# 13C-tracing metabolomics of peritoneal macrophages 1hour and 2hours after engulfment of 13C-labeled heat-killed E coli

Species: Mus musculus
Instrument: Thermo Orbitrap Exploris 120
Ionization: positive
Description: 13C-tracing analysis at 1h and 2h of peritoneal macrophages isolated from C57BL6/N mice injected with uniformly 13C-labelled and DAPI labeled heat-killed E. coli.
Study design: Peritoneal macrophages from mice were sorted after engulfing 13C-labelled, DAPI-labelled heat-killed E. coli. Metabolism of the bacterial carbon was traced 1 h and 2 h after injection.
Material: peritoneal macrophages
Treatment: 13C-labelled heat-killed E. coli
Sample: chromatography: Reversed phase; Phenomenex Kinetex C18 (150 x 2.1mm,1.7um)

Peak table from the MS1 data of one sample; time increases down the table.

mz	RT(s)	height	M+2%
81.521	44	5.4e5	-
175.031	44	4.9e5	-
403.233	44	4.6e5	-
175.012	44	2.0e5	-
125.986	44	1.9e5	-
88.023	44	1.1e5	-
736.077	44	8.1e4	-
653.094	44	7.6e4	-
248.096	44	5.7e4	-
138.049	44	5.5e4	-
134.039	44	5.5e4	-
199.169	44	5.4e4	-
102.034	45	5.4e5	-
99.531	45	4.9e5	-
279.093	45	2.5e5	-
98.014	45	1.7e5	-
111.039	45	1.5e5	-
96.515	45	6.5e4	-
155.975	45	6.0e4	-
495.061	45	5.7e4	-
344.014	45	2.9e5	-
104.053	45	2.2e5	-
178.991	45	1.1e5	-
88.076	45	7.4e4	-
623.136	45	7.3e4	-
246.108	45	6.5e4	-
119.528	45	6.4e4	-
234.153	45	5.3e4	-
153.041	45	3.6e5	-
166.026	45	3.2e5	-
165.055	45	2.9e5	-
351.013	45	2.1e5	-
342.015	45	1.1e5	-
184.485	45	9.9e4	-
186.993	45	9.5e4	-
91.505	45	9.3e4	-
261.164	45	8.7e4	-
224.948	45	8.0e4	-
136.076	45	7.9e4	-
176.010	45	6.9e4	-
